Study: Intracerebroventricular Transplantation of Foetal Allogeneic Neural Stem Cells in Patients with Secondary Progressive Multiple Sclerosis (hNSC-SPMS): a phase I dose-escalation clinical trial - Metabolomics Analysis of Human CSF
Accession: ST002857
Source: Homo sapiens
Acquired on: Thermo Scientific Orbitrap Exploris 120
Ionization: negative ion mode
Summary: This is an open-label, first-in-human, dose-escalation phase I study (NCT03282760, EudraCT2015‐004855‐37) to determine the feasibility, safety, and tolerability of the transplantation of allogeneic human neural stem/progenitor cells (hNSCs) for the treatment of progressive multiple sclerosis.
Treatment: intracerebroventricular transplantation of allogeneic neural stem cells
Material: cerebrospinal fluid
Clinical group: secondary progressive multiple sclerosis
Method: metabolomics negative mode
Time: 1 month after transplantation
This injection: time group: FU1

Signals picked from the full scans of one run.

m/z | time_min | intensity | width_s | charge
701.5131 | 2.60 | 9.5e4 | 8 | -
820.5633 | 2.60 | 6.8e4 | 2 | -
784.1108 | 2.61 | 9.3e5 | 5 | -
301.0233 | 2.61 | 1.8e5 | 1 | -
520.1044 | 2.61 | 1.5e5 | 2 | -
655.1586 | 2.61 | 1.1e5 | 3 | -
207.1058 | 2.61 | 8.2e4 | 6 | -
433.1027 | 2.61 | 7.8e4 | 4 | -
445.0847 | 2.61 | 1.3e6 | 1 | 1
513.0876 | 2.61 | 7.1e5 | 1 | 1
537.1322 | 2.61 | 4.9e5 | 1 | -
387.0608 | 2.61 | 3.2e5 | 1 | -
786.1445 | 2.61 | 1.6e5 | 3 | -
850.4904 | 2.61 | 1.3e5 | 5 | -
831.5945 | 2.61 | 9.5e4 | 2 | -
647.1098 | 2.62 | 1.2e6 | 1 | 1
573.0909 | 2.62 | 1.1e6 | 3 | -
600.1098 | 2.62 | 2.8e5 | 2 | -
579.0703 | 2.62 | 1.1e5 | 5 | -
493.0696 | 2.62 | 9.8e4 | 2 | -
353.1999 | 2.62 | 8.5e4 | 3 | -
859.0808 | 2.62 | 8.5e4 | 3 | 1
372.0647 | 2.62 | 9.9e5 | 1 | -
808.1331 | 2.62 | 8.5e5 | 5 | 1
575.0876 | 2.62 | 7.7e5 | 2 | 1
373.0628 | 2.62 | 7.3e5 | 1 | -
389.0765 | 2.62 | 6.8e5 | 1 | 1
357.0137 | 2.62 | 6.2e5 | 2 | -
616.1048 | 2.62 | 5.2e5 | 2 | 1
785.1096 | 2.62 | 3.7e5 | 5 | -
377.2992 | 2.62 | 2.6e5 | 11 | -
136.8632 | 2.62 | 2.3e5 | 3 | -
167.0201 | 2.62 | 1.7e5 | 1 | -
507.0855 | 2.62 | 1.6e5 | 2 | -
833.1693 | 2.62 | 1.0e5 | 2 | -
794.5473 | 2.62 | 7.1e4 | 3 | -
571.1118 | 2.62 | 7.0e4 | 2 | -
224.8035 | 2.62 | 7.0e4 | 3 | -
393.0161 | 2.62 | 6.9e4 | 1 | -
861.0751 | 2.63 | 1.2e6 | 5 | 1
893.1559 | 2.63 | 1.2e6 | 6 | 1
803.1065 | 2.63 | 4.7e5 | 5 | 1
377.2904 | 2.63 | 4.0e5 | 11 | -
553.1092 | 2.63 | 3.6e5 | 2 | 1
277.2172 | 2.63 | 1.8e5 | 2 | -
403.3248 | 2.63 | 1.8e5 | 9 | -
473.3852 | 2.63 | 1.6e5 | 6 | -
467.1236 | 2.63 | 1.6e5 | 1 | -
535.0986 | 2.63 | 1.2e5 | 1 | -
377.0037 | 2.63 | 1.1e5 | 2 | -
655.0502 | 2.63 | 9.3e4 | 2 | -
811.1305 | 2.63 | 9.2e4 | 4 | -
403.3065 | 2.63 | 8.2e4 | 4 | -
449.0436 | 2.63 | 4.8e5 | 2 | 1
391.0195 | 2.63 | 4.5e5 | 2 | -
595.1018 | 2.63 | 3.5e5 | 2 | -
671.0450 | 2.63 | 2.5e5 | 2 | 1
599.1148 | 2.63 | 1.6e5 | 2 | -
509.0647 | 2.63 | 1.3e5 | 2 | -
733.0459 | 2.63 | 9.9e4 | 1 | -
279.1636 | 2.63 | 9.3e4 | 4 | -
525.2012 | 2.63 | 7.4e4 | 5 | -
649.0890 | 2.64 | 1.4e6 | 2 | 1
599.0603 | 2.64 | 1.3e6 | 1 | 1
725.0871 | 2.64 | 9.9e5 | 1 | 1
327.2330 | 2.64 | 5.3e5 | 1 | -
676.1084 | 2.64 | 2.2e5 | 2 | 1
731.0480 | 2.64 | 1.6e5 | 1 | -
722.1471 | 2.64 | 1.0e5 | 4 | -
451.0228 | 2.64 | 6.6e4 | 1 | -
695.3120 | 2.64 | 5.3e5 | 1 | -
681.2966 | 2.64 | 3.5e5 | 1 | -
753.2268 | 2.64 | 1.9e5 | 1 | -
613.0758 | 2.64 | 1.5e5 | 2 | 1
465.3073 | 2.64 | 1.3e5 | 8 | -
601.1105 | 2.64 | 1.1e5 | 2 | -
876.5052 | 2.64 | 9.4e4 | 9 | -
831.1550 | 2.64 | 9.4e4 | 3 | -
582.1046 | 2.64 | 8.9e4 | 2 | -
926.5225 | 2.64 | 7.5e4 | 2 | -
574.0909 | 2.64 | 5.9e5 | 1 | -
450.0600 | 2.64 | 2.1e5 | 1 | -
577.0847 | 2.64 | 1.7e5 | 2 | -
358.0135 | 2.64 | 1.5e5 | 1 | -
537.1141 | 2.64 | 1.5e5 | 2 | -
171.1027 | 2.64 | 1.4e5 | 3 | -
359.0111 | 2.64 | 1.3e5 | 3 | -
651.0498 | 2.64 | 1.1e5 | 2 | -
341.1964 | 2.64 | 6.9e4 | 3 | -
146.0347 | 2.64 | 6.9e4 | 4 | -
786.1089 | 2.65 | 1.0e5 | 4 | -
392.3170 | 2.65 | 6.5e4 | 4 | -
239.2016 | 2.65 | 1.4e6 | 1 | 1
674.1286 | 2.65 | 6.0e5 | 1 | 1
298.0464 | 2.65 | 5.4e5 | 2 | -
283.2643 | 2.65 | 3.7e5 | 11 | -
314.0826 | 2.65 | 2.7e5 | 2 | -
569.4970 | 2.65 | 1.4e5 | 1 | -
160.0378 | 2.65 | 1.3e5 | 11 | -
349.0552 | 2.65 | 1.3e5 | 7 | -
819.1369 | 2.65 | 1.3e5 | 1 | -
387.2754 | 2.65 | 1.2e5 | 1 | -
418.3441 | 2.65 | 1.1e5 | 7 | -
293.1793 | 2.65 | 1.1e5 | 6 | -
391.2888 | 2.65 | 7.5e4 | 2 | -
634.0574 | 2.65 | 7.1e4 | 1 | -
657.1385 | 2.66 | 8.7e5 | 1 | 1
315.0579 | 2.66 | 4.7e5 | 1 | -
166.9937 | 2.66 | 2.2e5 | 5 | -
241.0389 | 2.66 | 2.2e5 | 1 | -
326.1878 | 2.66 | 1.9e5 | 8 | -
611.1329 | 2.66 | 1.8e5 | 1 | -
842.5906 | 2.66 | 9.9e4 | 9 | -
635.0547 | 2.66 | 7.6e4 | 2 | -
537.1322 | 2.66 | 7.5e5 | 1 | 1
523.1164 | 2.66 | 3.4e5 | 1 | -
597.0808 | 2.66 | 2.1e5 | 1 | 1
236.0963 | 2.66 | 2.0e5 | 11 | -
100.9260 | 2.66 | 8.4e4 | 7 | -
807.0456 | 2.66 | 8.3e4 | 1 | -
393.2961 | 2.66 | 8.0e4 | 3 | -
725.0870 | 2.67 | 8.0e5 | 2 | 1
513.0876 | 2.67 | 4.0e5 | 2 | -
730.0849 | 2.67 | 8.4e4 | 3 | -
817.1564 | 2.67 | 7.6e4 | 2 | -
359.0839 | 2.67 | 7.4e4 | 1 | -
515.0845 | 2.67 | 2.7e5 | 2 | 1
477.1110 | 2.67 | 2.5e5 | 1 | -
351.2307 | 2.67 | 1.1e5 | 1 | -
447.0815 | 2.67 | 1.0e5 | 2 | -
790.0357 | 2.68 | 4.8e5 | 1 | -
383.1568 | 2.68 | 8.5e4 | 1 | -
816.5763 | 2.68 | 8.0e5 | 2 | 1
99.9257 | 2.68 | 7.2e5 | 19 | -
391.3149 | 2.68 | 6.1e5 | 11 | -
297.1530 | 2.68 | 5.7e5 | 13 | -
281.0702 | 2.68 | 5.7e5 | 2 | -
844.6076 | 2.68 | 4.5e5 | 2 | 1
127.0013 | 2.68 | 4.4e5 | 2 | -
818.5919 | 2.68 | 4.3e5 | 2 | 1
134.0472 | 2.68 | 3.4e5 | 1 | -
593.1769 | 2.68 | 3.3e5 | 1 | -
792.5760 | 2.68 | 3.3e5 | 2 | 1
100.9336 | 2.68 | 3.2e5 | 7 | -
868.6070 | 2.68 | 2.9e5 | 2 | 1
160.9375 | 2.68 | 2.9e5 | 10 | -
748.5286 | 2.68 | 2.7e5 | 2 | 1
129.0557 | 2.68 | 2.5e5 | 1 | -
128.0353 | 2.68 | 2.4e5 | 1 | -
165.0194 | 2.68 | 2.4e5 | 2 | -
740.5235 | 2.68 | 2.2e5 | 2 | -
874.4906 | 2.68 | 2.0e5 | 4 | -
593.3731 | 2.68 | 2.0e5 | 6 | 1
854.5914 | 2.68 | 1.9e5 | 2 | 1
94.9807 | 2.68 | 1.9e5 | 1 | -
454.2737 | 2.68 | 1.5e5 | 3 | -
71.0139 | 2.68 | 1.4e5 | 4 | -
171.1391 | 2.68 | 1.4e5 | 1 | -
287.9942 | 2.68 | 1.3e5 | 2 | -
121.0296 | 2.68 | 1.2e5 | 2 | -
360.1004 | 2.68 | 1.1e5 | 1 | -
669.1208 | 2.68 | 9.8e4 | 4 | -
865.5794 | 2.68 | 8.9e4 | 6 | -
534.3545 | 2.68 | 8.9e4 | 4 | -
766.5392 | 2.69 | 1.3e6 | 2 | 1
347.0758 | 2.69 | 1.2e6 | 2 | 1
623.2058 | 2.69 | 1.2e6 | 2 | 1
155.0018 | 2.69 | 1.1e6 | 1 | -
89.0244 | 2.69 | 1.0e6 | 3 | -
227.2017 | 2.69 | 6.3e5 | 2 | -
374.1168 | 2.69 | 6.3e5 | 2 | 1
239.0775 | 2.69 | 5.5e5 | 2 | -
521.1371 | 2.69 | 4.8e5 | 2 | -
802.5606 | 2.69 | 4.2e5 | 9 | 1
103.0401 | 2.69 | 3.7e5 | 1 | -
804.5753 | 2.69 | 2.8e5 | 2 | 1
716.5237 | 2.69 | 2.7e5 | 2 | -
840.5757 | 2.69 | 2.6e5 | 1 | 1
101.0244 | 2.69 | 2.5e5 | 11 | -
742.5391 | 2.69 | 2.5e5 | 2 | 1
88.0040 | 2.69 | 2.5e5 | 6 | -
659.0271 | 2.69 | 2.4e5 | 1 | 1
792.5312 | 2.69 | 2.0e5 | 2 | -
285.0832 | 2.69 | 2.0e5 | 2 | -
507.0308 | 2.69 | 1.8e5 | 2 | -
850.5601 | 2.69 | 1.7e5 | 4 | -
163.0401 | 2.69 | 1.6e5 | 1 | -
747.5657 | 2.69 | 1.4e5 | 2 | -
161.9137 | 2.69 | 1.3e5 | 3 | -
761.5814 | 2.69 | 1.2e5 | 5 | 1
722.5131 | 2.69 | 1.2e5 | 2 | -
779.5635 | 2.69 | 1.1e5 | 7 | -
179.0350 | 2.69 | 1.1e5 | 4 | -
350.0719 | 2.69 | 1.1e5 | 1 | -
365.1643 | 2.69 | 1.1e5 | 2 | -
877.5091 | 2.69 | 1.1e5 | 2 | -
826.5599 | 2.69 | 1.1e5 | 5 | -
403.2887 | 2.69 | 1.1e5 | 2 | -
241.2173 | 2.69 | 1.0e5 | 2 | -
776.5601 | 2.69 | 9.6e4 | 2 | -
